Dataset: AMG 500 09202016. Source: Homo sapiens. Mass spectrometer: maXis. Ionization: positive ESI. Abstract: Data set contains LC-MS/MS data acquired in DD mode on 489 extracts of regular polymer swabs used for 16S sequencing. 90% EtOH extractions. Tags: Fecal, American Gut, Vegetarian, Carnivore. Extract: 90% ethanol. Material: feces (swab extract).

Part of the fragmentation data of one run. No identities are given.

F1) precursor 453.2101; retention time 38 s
453.2106  100.00
451.2170  36.60
394.2977  2.69
393.2061  6.56
347.8631  2.93
341.2444  2.69
336.9736  3.22
313.2039  2.11
279.1470  2.11
260.0284  2.17
251.0730  2.22
214.8685  2.11
178.9776  2.11
120.0786  3.63

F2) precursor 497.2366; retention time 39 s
497.2357  100.00
495.2415  17.61
494.2649  1.44
456.7062  1.44
438.2296  1.98
437.2312  2.91
399.9495  1.40
329.1214  1.32
277.0927  1.36
226.1271  1.47
166.0868  1.32
164.9969  1.63
157.9784  1.51
89.0608  3.80

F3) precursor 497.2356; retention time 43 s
497.2352  100.00
495.2413  16.37
494.2662  2.69
389.1782  1.56
304.9268  1.82
273.9622  1.82
202.9755  1.69
196.0589  1.78
167.9833  1.52
163.0308  1.56
147.0593  1.52
134.0904  1.69
124.0826  2.42
102.0692  1.91

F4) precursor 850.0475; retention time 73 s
850.0378  6.34
811.0027  6.34
809.0013  15.48
807.9979  100.00
695.9820  6.99
675.9906  14.51
655.9772  5.27
319.9288  6.02
299.9268  16.24
287.9567  4.84
246.9319  6.45
245.9381  10.53
232.9195  5.81
212.9208  5.16

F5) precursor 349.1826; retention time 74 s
349.1810  100.00
347.2069  10.55
345.1928  7.79
330.2016  9.55
327.1570  7.54
322.1231  6.78
285.1839  8.54
275.0827  12.06
266.0968  7.79
263.8974  7.54
217.0315  10.80
201.8436  7.29
140.0751  12.31
85.1020  9.80

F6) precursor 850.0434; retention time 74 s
850.0422  11.88
810.0173  4.69
809.0036  9.96
808.0022  100.00
693.9887  4.18
675.9814  17.41
563.9650  5.19
483.2849  4.02
339.9482  4.77
246.9210  6.45
245.9358  11.13
243.9455  4.77
175.9892  4.43
168.9410  4.02

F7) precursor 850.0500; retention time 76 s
850.0601  9.26
808.9997  20.56
808.0061  100.00
695.9937  5.60
675.9819  14.21
655.9592  4.95
583.9692  4.95
431.9429  6.14
381.9599  4.84
299.9327  4.63
286.1552  4.63
245.9369  16.47
243.9412  5.92
212.9098  8.61

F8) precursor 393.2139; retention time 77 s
393.2108  100.00
391.0795  11.88
347.1906  32.81
332.2708  11.25
329.1814  27.81
325.1444  24.68
321.1720  11.25
299.8745  12.50
239.0486  11.25
231.0685  10.94
229.0517  10.94
227.2016  20.94
162.9958  11.56
105.0729  15.00

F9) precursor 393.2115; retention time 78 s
393.2093  100.00
387.1402  13.12
347.1914  38.31
331.1524  13.12
275.0303  14.54
228.1257  12.05
196.0018  13.12
150.9972  14.18
149.0204  21.98
148.0016  13.83
134.9934  15.60
126.9857  12.77
115.0382  12.05
100.9717  15.25

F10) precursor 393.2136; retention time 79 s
393.2082  100.00
390.9673  8.87
361.1105  12.27
307.3694  11.49
278.1144  11.49
277.0972  8.62
245.0134  9.92
232.9387  8.09
189.0656  9.66
183.0515  8.87
152.9541  8.36
152.0342  12.54
149.0255  18.54
126.9841  7.31

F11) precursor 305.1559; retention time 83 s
305.1592  100.00
303.1941  8.42
303.1398  14.33
276.9085  5.91
263.8990  7.09
263.0176  5.47
215.0704  6.94
200.8813  5.32
197.9822  5.76
178.8996  7.09
155.0367  4.87
149.0949  5.61
111.1147  11.52
100.0751  6.79

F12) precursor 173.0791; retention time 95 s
173.0782  100.00
167.9465  21.58
155.1101  7.42
149.9407  34.57
148.9769  16.94
142.9692  10.68
131.0693  9.28
126.9484  9.05
126.1360  8.82
126.0872  6.96
109.1004  7.89
107.9487  6.96
90.9035  7.19
84.9608  19.26

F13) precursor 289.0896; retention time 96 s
289.0888  100.00
287.1461  12.88
272.1840  11.04
229.9116  13.20
218.0273  11.35
198.0731  11.96
171.0776  12.88
164.0655  9.20
138.0974  10.13
129.1069  8.59
125.0214  11.04
109.1003  9.20
107.0480  25.46
101.0603  12.57

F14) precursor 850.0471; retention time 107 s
850.0351  9.88
808.9999  21.79
807.9980  100.00
675.9853  16.10
563.9601  6.23
543.9606  7.04
431.9487  7.31
259.9536  6.63
249.8981  6.49
245.9362  11.50
244.9222  6.63
243.9425  7.44
185.9501  14.07
165.9419  7.71

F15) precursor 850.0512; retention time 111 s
810.0117  8.95
809.0017  27.49
807.9999  100.00
807.9120  9.58
722.0154  6.34
675.9837  16.30
359.9411  5.47
357.9535  5.47
339.9412  6.34
245.9358  14.05
234.9702  7.59
227.9213  5.22
225.9295  7.09
183.9524  6.09

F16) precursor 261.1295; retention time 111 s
261.1310  100.00
259.1161  12.73
237.0035  6.45
217.0374  6.79
214.9380  5.09
200.2048  6.96
196.9225  6.11
191.0040  4.24
188.0704  6.11
178.0195  5.09
172.1257  6.96
169.9901  4.92
130.9883  5.09
115.0814  7.47

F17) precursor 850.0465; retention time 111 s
809.9921  4.65
809.0002  13.29
807.9985  100.00
693.9822  7.60
675.9855  6.36
655.9774  4.37
543.9543  9.69
451.9357  3.99
360.9385  4.84
359.9464  4.84
265.8783  3.99
250.9092  4.27
245.9370  12.16
92.0277  3.89

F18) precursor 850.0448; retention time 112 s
850.0512  14.36
809.0066  30.03
807.9999  100.00
675.9862  15.52
655.9694  9.90
412.9166  10.89
340.9261  11.05
319.9421  24.91
317.9423  8.91
295.9468  9.24
247.9275  10.39
245.9374  16.83
227.9255  11.39
185.9432  10.06

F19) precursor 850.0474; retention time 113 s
850.0468  17.41
809.0062  8.83
807.9993  100.00
729.3596  5.88
675.9791  15.69
655.9963  4.53
563.9773  5.27
289.9403  6.01
266.1564  5.15
248.9145  8.09
245.9310  6.86
241.9389  4.41
212.9095  5.88
99.9990  7.35

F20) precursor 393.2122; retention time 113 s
393.2096  100.00
352.2033  10.00
348.2021  10.30
347.1841  20.61
329.1770  27.88
325.1425  17.27
314.9002  11.21
283.1195  11.52
200.1674  13.33
197.0299  13.94
149.0267  35.77
131.0028  12.12
129.9956  11.21
121.0286  9.70

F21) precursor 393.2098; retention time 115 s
393.2127  100.00
363.0479  11.77
349.1882  10.36
347.1895  21.85
328.1776  11.77
321.3255  9.24
269.0728  10.36
262.8970  8.40
236.8722  8.97
195.1224  14.00
165.1307  14.28
157.1028  16.25
146.9894  9.52
89.0613  8.69

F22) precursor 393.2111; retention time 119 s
393.2117  100.00
347.1887  40.99
346.1939  24.78
342.8370  18.92
265.0828  14.87
255.0112  12.61
252.0938  13.06
250.9524  11.71
200.0241  13.06
188.9841  12.16
164.9989  23.43
151.0970  16.66
150.0200  19.37
137.0775  14.42

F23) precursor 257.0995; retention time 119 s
257.0969  100.00
240.0226  13.67
239.1524  39.75
235.0454  14.10
230.9783  14.10
228.0477  12.82
191.1681  14.10
185.9292  20.51
122.9850  13.67
114.9600  18.37
109.0964  17.09
103.0741  17.94
100.0482  14.10
85.0981  14.10

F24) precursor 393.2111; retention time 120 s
393.2063  100.00
391.1560  11.90
352.2802  14.62
347.1916  12.24
332.2634  12.24
329.1779  18.37
307.1312  16.32
272.1556  13.61
252.0810  14.97
219.0866  11.22
218.0783  11.57
180.9717  13.27
165.0325  12.24
126.1338  12.93

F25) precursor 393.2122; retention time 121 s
393.2104  100.00
347.1870  10.17
239.9590  7.80
239.0907  7.33
227.1971  9.45
206.0808  8.75
201.0249  8.98
191.0191  8.51
190.0578  9.22
169.0303  7.80
151.9923  9.22
145.0180  9.45
139.9568  7.56
133.9690  7.33

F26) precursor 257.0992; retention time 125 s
257.0981  100.00
241.1534  14.22
239.1551  34.23
210.1201  8.00
201.1876  24.44
177.1199  16.89
171.0092  12.45
168.9982  7.56
157.1070  17.77
151.0287  13.33
107.0714  19.56
89.0626  20.89
85.1029  13.33

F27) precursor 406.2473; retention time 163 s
221.1396  5.57
194.1050  4.40
177.1119  32.13
168.1054  4.16
155.0985  13.39
146.0941  16.65
133.0855  85.89
124.0804  15.32
111.0735  5.33
102.0683  14.86
90.0625  4.46
89.0601  100.00
87.0435  10.24
80.0562  15.38

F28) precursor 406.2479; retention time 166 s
404.2638  17.90
263.1416  11.21
221.1370  15.36
177.1102  10.41
168.1008  12.55
159.0992  11.75
133.0852  72.36
124.0809  18.15
102.0692  14.82
91.0768  10.41
90.0631  11.35
89.0605  100.00
87.0441  13.62
80.0541  21.90

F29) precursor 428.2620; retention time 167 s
366.1836  4.90
289.1460  5.48
199.1297  4.97
177.1124  34.47
168.1067  5.26
155.0989  8.18
133.0869  53.12
131.0728  9.42
124.0808  7.60
111.0730  7.31
102.0684  18.12
89.0607  100.00
87.0449  13.51
80.0549  16.50

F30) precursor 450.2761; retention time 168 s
221.1346  9.18
177.1128  37.74
175.0968  8.98
166.0886  15.33
155.0961  10.09
146.0925  11.20
135.0983  8.88
133.0850  100.00
131.0729  14.12
124.0809  36.94
102.0685  32.59
89.0605  84.86
87.0432  9.18
80.0560  31.88

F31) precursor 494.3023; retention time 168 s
221.1392  5.59
177.1124  39.33
175.0959  5.73
166.0919  5.48
155.0987  15.48
146.0947  9.88
134.0902  6.73
133.0854  92.29
131.0716  5.30
124.0813  20.70
102.0693  20.47
89.0605  100.00
87.0440  11.74
80.0551  10.22

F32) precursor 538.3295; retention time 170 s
221.1390  3.87
199.1238  4.79
178.1160  4.25
177.1134  30.42
168.1063  5.34
164.1021  4.35
155.0984  14.93
146.0934  12.13
133.0854  56.45
124.0836  7.51
102.0675  12.49
89.0604  100.00
87.0444  11.84
80.0557  5.73

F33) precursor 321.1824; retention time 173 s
303.1669  93.27
275.1777  75.93
260.2253  63.47
247.1567  59.60
215.1342  95.20
198.1826  67.30
196.0987  79.80
178.0879  60.57
168.0985  78.87
136.0801  77.87
123.0851  60.57
119.0863  60.57
109.1013  75.00
108.0812  100.00

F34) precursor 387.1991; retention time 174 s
387.1989  100.00
385.2407  6.08
371.2540  4.68
303.1173  3.35
302.1567  3.51
262.1828  3.59
236.0453  3.66
215.1197  3.82
174.1871  5.69
160.1166  3.27
147.0823  5.38
135.1140  3.90
131.0872  4.83
116.0736  3.74

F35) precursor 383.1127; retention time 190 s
383.1128  100.00
381.1872  3.93
367.0851  4.50
322.0847  3.88
294.0957  4.07
293.0820  5.97
251.0730  5.68
177.0541  5.92
166.0238  3.98
163.0401  4.17
153.0577  12.02
149.0229  6.39
138.0291  4.12
131.0514  4.97

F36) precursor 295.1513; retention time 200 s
295.1502  100.00
293.1384  6.59
281.1619  4.76
251.1255  5.31
237.1071  6.04
235.1329  25.63
219.1420  8.61
202.0997  6.04
199.1194  6.04
195.1453  8.42
177.1296  11.72
175.1097  7.14
122.0576  7.32
91.0570  12.08

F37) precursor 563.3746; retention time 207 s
563.3763  100.00
561.8125  2.16
561.3259  38.89
560.2905  2.20
227.1320  2.16
202.2186  4.82
177.1141  3.69
173.0759  2.08
155.1010  3.18
146.0936  3.22
133.0843  7.84
119.0881  5.45
102.0702  2.98
81.0328  2.16

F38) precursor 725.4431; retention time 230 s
723.3214  2.84
431.2743  3.34
415.2706  3.35
414.2691  26.10
413.2662  100.00
412.2525  4.53
411.2486  25.49
391.2820  2.13

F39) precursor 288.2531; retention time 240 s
288.2516  60.79
271.1790  4.06
270.2478  7.16
270.1545  5.45
269.2185  5.55
228.2041  8.97
227.2004  39.53
181.0526  4.27
113.0563  4.91
107.0923  4.38
106.0856  100.00
97.1054  5.34
89.0796  4.91
88.0769  38.57

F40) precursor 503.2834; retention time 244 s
503.2832  100.00
501.3261  11.13
458.1702  1.97
457.2722  1.88
247.1707  1.76
202.1638  1.58
201.1662  3.15
171.1347  1.51
159.1166  3.99
149.0951  1.60
145.1002  1.62
135.1141  1.76
91.0604  1.83
81.0693  2.62

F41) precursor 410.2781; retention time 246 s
371.1539  5.79
355.1396  5.51
351.1755  6.88
330.2534  9.37
233.1979  5.51
177.0916  5.92
175.1491  7.44
171.1386  100.00
151.1110  5.79
147.1208  5.92
141.0709  6.20
121.1022  13.77
105.0676  6.34
95.0900  6.48

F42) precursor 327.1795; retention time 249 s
327.1763  100.00
325.1879  4.21
310.3106  4.21
211.1469  4.30
207.0846  4.57
205.1916  4.39
151.1124  4.02
149.1293  4.48
118.0872  4.75
109.1043  4.11
105.0721  4.57
93.0608  4.48
91.0549  9.60
79.0564  6.85

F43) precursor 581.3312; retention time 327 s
581.3298  56.74
579.3503  9.31
521.3135  6.59
461.2871  2.81
401.2681  3.83
325.2751  2.48
228.2032  12.89
227.2007  100.00
147.1137  2.33
135.1166  2.26
133.0865  3.26
95.0863  3.66
89.0602  5.57
81.0701  2.16

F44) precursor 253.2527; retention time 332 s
253.2547  72.27
235.2445  20.64
162.9911  5.24
151.1496  11.55
149.0948  10.32
141.1269  100.00
123.1156  22.34
111.1207  12.33
110.1060  9.25
109.1002  8.17
99.0800  6.16
95.0860  13.56
83.0900  11.55
81.0706  18.96

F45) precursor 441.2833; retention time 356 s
441.2839  100.00
439.3530  2.66
438.4069  2.57
261.2579  4.48
191.1752  2.80
170.0546  3.90
165.1653  2.62
149.1351  3.50
137.1344  2.62
133.1004  4.08
121.1018  3.33
109.1002  2.97
95.0866  5.15
79.0557  2.97

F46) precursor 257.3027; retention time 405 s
257.3036  100.00
149.1629  5.13
145.1544  4.65
125.1223  5.48
117.1160  6.84
111.1081  6.07
103.0974  13.67
101.0827  4.34
97.1208  4.06
97.0859  6.97
95.1081  5.55
89.0788  10.82
85.1194  20.15
83.1033  7.94

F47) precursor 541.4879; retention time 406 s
541.4874  100.00
539.4654  2.84
539.4185  1.47
538.4058  6.66
312.3642  10.99
311.3613  46.19
283.3244  1.80
177.1499  6.28
146.1274  1.49
133.1143  10.35
102.0887  1.69
89.0789  16.86
87.0631  4.32
85.1191  1.43

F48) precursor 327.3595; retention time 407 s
300.3238  20.40
299.3187  100.00
281.3145  32.67
263.2957  19.31
254.3110  17.33
253.3064  50.88
245.2795  22.92
181.1945  21.48
141.1581  72.02
123.1432  48.73
111.1419  40.80
97.1221  46.02
83.1040  30.52
81.0881  47.66

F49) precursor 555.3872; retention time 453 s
555.3870  100.00
553.4109  0.73
536.4542  0.55
535.4562  0.86
509.3769  0.59
313.3031  0.53
271.1217  0.70
227.1996  1.70
89.0624  0.54

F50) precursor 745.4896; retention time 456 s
745.4918  100.00
743.5709  2.62
743.4938  22.45
742.5613  11.00
742.5090  4.70
741.4973  4.21
601.3521  3.68
588.3616  2.30
585.3612  5.13
311.2945  16.05
283.2613  10.75
255.2302  4.70
199.1691  4.81
133.0842  2.12

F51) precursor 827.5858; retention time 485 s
827.5858  100.00
824.6429  4.22
823.6461  1.70
311.2913  2.44
310.2809  5.03
309.2798  5.78
283.2596  2.33
255.2303  2.33
228.2040  9.10
227.2008  34.16
199.1689  2.24
172.1407  2.92
171.1373  9.77
143.1062  1.92

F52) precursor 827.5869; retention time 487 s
827.5845  100.00
825.6408  1.11
824.6345  1.28
823.6335  2.21
545.3384  1.41
310.2816  4.03
309.2783  3.71
283.2630  2.07
255.2337  1.15
228.2035  6.01
227.1996  22.94
199.1704  1.75
172.1399  4.52
171.1369  9.10

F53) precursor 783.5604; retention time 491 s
783.5602  100.00
781.6182  34.86
780.6192  2.01
779.6014  2.01
368.3564  1.57
367.3575  7.70
310.2818  2.46
309.2785  2.39
283.2648  3.12
228.2034  7.31
227.2011  23.78
199.1690  1.97
172.1400  2.27
171.1382  6.49

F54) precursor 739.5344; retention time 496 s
739.5353  100.00
737.5853  2.00
368.3604  5.38
367.3568  23.01
310.2844  3.12
309.2736  2.13
284.2685  2.68
283.2630  2.83
255.2307  3.05
228.2056  12.55
227.2003  35.30
199.1661  3.49
171.1381  5.71
95.0882  2.44

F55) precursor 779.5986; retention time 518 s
777.5620  2.43
311.2945  7.86
284.2643  2.84
283.2626  10.63
257.2385  2.77
256.2353  11.19
255.2318  100.00
228.2040  16.92
227.2004  97.90
199.1686  11.07
199.1344  2.09
197.1180  2.71
171.1377  6.26

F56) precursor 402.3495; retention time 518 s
402.3516  100.00
178.0924  3.96
177.0901  30.54
163.0746  5.45
150.0699  7.95
149.0954  3.50
149.0595  6.52
139.0668  3.83
138.0654  17.03
137.0592  55.76
136.0525  15.31
135.0822  3.67
121.0648  6.03
81.0718  2.98

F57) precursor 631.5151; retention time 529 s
284.2651  2.03
283.2622  12.59
256.2353  17.55
255.2316  100.00
228.2033  11.98
227.2001  94.78
199.1690  10.74

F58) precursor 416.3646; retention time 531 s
416.3645  83.84
205.1247  3.47
191.1066  16.37
177.0912  5.68
176.0837  2.67
165.0917  2.60
152.0790  13.09
151.0753  100.00
150.0688  15.70
135.0817  2.99
123.0798  8.74
122.0729  5.10
107.0485  2.49
95.0864  2.66

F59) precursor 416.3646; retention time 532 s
416.3641  100.00
414.3836  1.31
205.1224  3.37
191.1066  12.49
177.0903  4.98
176.0804  1.46
164.0837  2.10
163.0775  1.61
152.0789  6.76
151.0753  60.84
150.0672  10.83
135.0793  1.71
123.0807  4.52
122.0730  2.01

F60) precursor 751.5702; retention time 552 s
751.5694  100.00
749.6310  1.67
748.6287  2.05
469.3187  0.55
311.2964  0.93
310.2860  0.53
309.2827  0.51
284.2668  1.45
283.2634  3.84
256.2333  1.41
255.2331  2.16
228.2025  1.37
227.2013  5.49

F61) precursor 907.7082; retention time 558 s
313.2989  2.88
312.2980  22.28
311.2945  100.00
284.2668  15.53
283.2630  81.15
256.2352  13.99
255.2317  84.57
228.2049  9.31
227.2004  63.43

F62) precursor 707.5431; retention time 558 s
707.5424  100.00
705.6161  1.15
704.5938  1.23
704.5016  0.83
507.3613  1.39
310.2747  0.72
309.2809  0.89
284.2669  0.68
283.2620  1.46
264.9635  0.65
255.2276  1.15
228.2055  1.16
227.2001  2.75
133.0860  0.67

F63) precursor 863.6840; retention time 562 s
313.3039  2.77
312.2974  16.35
311.2937  78.81
284.2666  17.37
283.2630  100.00
256.2350  19.59
255.2312  95.21
228.2039  7.20
227.1996  73.68

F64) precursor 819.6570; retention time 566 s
415.3424  2.10
312.2982  15.73
311.2943  73.24
285.2736  3.92
284.2676  16.60
283.2635  100.00
256.2349  14.53
255.2325  97.80
228.2041  7.06
227.2013  70.95

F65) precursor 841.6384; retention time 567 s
841.6400  100.00
838.6889  1.06
837.6833  1.79
312.3014  0.98
311.2963  0.89
309.2801  0.73
284.2673  1.15
283.2613  1.07
256.2360  1.08
255.2323  2.32
228.2022  0.72
227.2018  1.08

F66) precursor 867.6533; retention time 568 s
867.6522  100.00
865.7231  5.44
864.7080  6.94
594.2764  6.76
593.2740  19.65
592.2640  5.66
534.2568  5.26
533.2548  17.79
461.2295  3.45
460.2272  5.80
459.2162  5.26
311.2948  3.23
309.2786  3.86
255.2307  3.95

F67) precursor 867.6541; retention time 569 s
867.6531  100.00
865.7294  3.51
864.7171  5.90
594.2816  7.28
593.2762  21.81
592.2722  10.09
534.2656  6.80
533.2571  22.95
505.2236  5.22
461.2336  5.67
460.2215  7.03
459.2156  4.67
283.2619  4.83
255.2343  3.67

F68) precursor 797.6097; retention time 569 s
797.6110  100.00
793.6660  0.95
283.2650  1.49
256.2346  1.07
255.2309  2.00
227.2025  0.62
138.0991  0.63
136.0225  0.59

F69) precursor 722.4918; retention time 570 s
685.4389  23.74
664.4553  45.00
663.4540  100.00
608.3962  16.58
607.3879  26.42
551.3232  32.81
496.2710  33.76
495.2646  96.29
439.2046  81.93
384.1397  11.74
383.1389  21.94
328.0814  13.73
327.0782  50.68
251.0452  36.45

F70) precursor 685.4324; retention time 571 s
685.4379  100.00
683.5342  6.98
666.6130  6.02
615.4703  4.51
497.2704  6.57
330.2027  5.20
313.3005  6.16
311.2965  5.61
280.2669  4.51
228.2040  4.51
203.1026  4.65
171.1400  5.06
171.1187  4.65
80.0522  5.20

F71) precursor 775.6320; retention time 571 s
495.2651  3.52
443.3915  2.64
313.2971  3.28
312.2930  17.82
311.2949  88.09
311.0686  2.52
284.2680  18.87
283.2632  95.56
256.2366  18.81
255.2313  100.00
228.2043  14.25
227.2011  75.93
151.1458  2.99
95.0846  2.76

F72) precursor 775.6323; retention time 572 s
663.4644  3.83
313.3063  5.05
312.2962  22.27
311.2960  74.02
311.1798  2.68
284.2688  12.77
283.2632  99.66
256.2376  22.14
255.2318  97.36
228.2030  22.88
227.2000  100.00
225.9295  3.16
178.1144  3.28
117.0721  2.80

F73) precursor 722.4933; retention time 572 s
719.4960  12.38
685.4416  12.06
664.4565  35.74
663.4553  100.00
608.3977  13.02
607.3967  38.53
551.3341  19.21
496.2708  21.56
495.2675  51.76
440.2040  9.61
439.2059  35.01
383.1468  27.00
327.0827  19.74
251.0448  10.46

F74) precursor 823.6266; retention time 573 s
823.6277  100.00
821.6942  4.33
821.5978  1.12
820.6847  7.81
819.6774  1.66
735.5033  1.05
518.0419  1.31
312.3058  1.51
311.2954  3.89
309.2763  1.82
283.2621  2.87
255.2298  4.68
228.2047  1.29
227.2004  2.82

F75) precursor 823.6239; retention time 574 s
823.6264  100.00
821.6800  4.49
820.6896  5.98
818.4721  1.68
805.7042  1.59
595.4304  1.64
311.2956  4.77
284.2665  2.80
283.2663  3.04
262.1936  1.68
255.2336  9.07
227.2001  1.59
155.0950  2.10
147.0524  1.64

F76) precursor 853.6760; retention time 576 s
853.6760  100.00
851.6597  1.20
851.3199  0.96
850.6478  1.61
849.7260  1.67
849.6415  2.42
570.4001  0.62
468.9461  0.72
312.2936  0.77
311.2950  0.99
285.2810  0.67
284.2636  0.93
283.2632  1.48
115.0739  0.58

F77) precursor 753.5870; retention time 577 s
753.5862  100.00
751.5899  0.61
751.4905  0.61
284.2710  0.57
255.2301  0.52

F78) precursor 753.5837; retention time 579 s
753.5850  100.00
752.0479  1.41
751.5513  1.71
709.3498  1.33
664.5318  1.37
553.3907  1.79
508.3830  1.46
451.3329  1.95
256.2379  1.41
255.2318  2.66
227.1995  3.04
221.1554  1.62
201.1589  1.62
85.1059  1.33

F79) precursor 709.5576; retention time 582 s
709.5579  100.00
707.5964  0.88
699.3561  0.98
696.7966  0.98
695.1304  1.48
661.5551  0.88
565.6790  1.32
481.3681  1.04
413.3279  1.19
236.1490  0.98
228.1996  0.88
193.1562  0.96
156.1018  1.40
126.0914  0.86

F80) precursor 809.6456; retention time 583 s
809.6471  100.00
807.6522  0.58
806.9682  0.56
806.6378  0.80
805.6292  0.64
798.8520  0.60
787.2170  0.56
781.2677  0.68
553.3666  0.76
311.3010  0.91
309.2773  0.91
284.2648  0.74
133.0978  0.70
131.0428  0.72

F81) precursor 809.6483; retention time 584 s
809.6476  100.00
806.6278  1.65
805.6996  0.63
736.4774  0.61
678.3417  0.63
525.3710  0.72
429.3662  0.54
350.3439  0.89
331.3409  0.76
312.3022  0.76
311.2983  2.46
310.2805  0.59
307.2639  0.91
283.2681  1.09

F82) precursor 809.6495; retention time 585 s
809.6495  100.00
807.5330  1.93
806.6226  1.31
805.2906  0.59
803.4440  0.59
803.1129  0.75
801.3409  1.01
794.4958  0.85
632.0035  0.52
553.4117  1.14
482.2764  0.69
312.3011  1.99
284.2654  0.88
123.0931  1.44

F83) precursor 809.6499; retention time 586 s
809.6466  100.00
806.5433  1.62
806.3723  0.69
800.7318  0.72
707.8568  0.90
627.3824  0.65
613.3265  0.88
553.4156  1.57
311.2954  0.76
283.2664  1.18
264.2679  0.93
219.1816  1.50
213.1147  0.81
185.1356  0.90

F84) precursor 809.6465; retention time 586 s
809.6473  100.00
807.5637  1.24
805.6968  1.82
793.0023  1.24
632.6307  1.06
554.4396  0.88
554.4037  1.04
442.3418  0.81
312.3031  1.46
311.2960  4.09
285.2688  1.06
283.2579  1.54
283.2297  0.88
269.2446  0.96

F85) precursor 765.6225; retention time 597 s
765.6224  100.00
311.2956  0.71
283.2623  0.75

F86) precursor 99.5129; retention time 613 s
98.0108  15.01
97.0098  100.00
88.0082  13.67
78.9995  8.85
78.0010  10.72

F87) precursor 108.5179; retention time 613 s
106.0134  22.73
98.0161  19.70
97.0079  100.00
92.9494  18.18
88.0030  29.54

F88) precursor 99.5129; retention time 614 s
98.0075  12.06
97.0101  100.00
96.0090  5.57
89.0046  7.23
88.0056  28.20
87.0053  5.94
78.9984  2.41
74.9367  6.87
74.9107  3.62

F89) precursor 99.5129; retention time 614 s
98.0082  11.38
97.0100  100.00
96.0096  6.77
92.9488  3.26
89.0025  2.53
88.0050  28.66
87.0056  3.88
79.0006  2.68
74.9388  2.17

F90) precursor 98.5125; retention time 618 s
97.0097  52.34
96.0098  100.00
95.0110  7.56
92.9486  3.63
90.9474  4.15
88.0057  8.59
87.0638  3.40
87.0050  98.05
86.0052  12.29
83.9997  2.31
79.0024  2.71
77.9984  7.27

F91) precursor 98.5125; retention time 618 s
97.0099  21.40
96.0097  86.33
95.0105  6.54
93.9593  2.10
93.0082  2.22
90.9483  4.44
88.9535  3.74
88.0044  9.40
87.0666  2.48
87.0048  100.00
86.0080  8.45
79.0020  3.11
77.9992  4.76
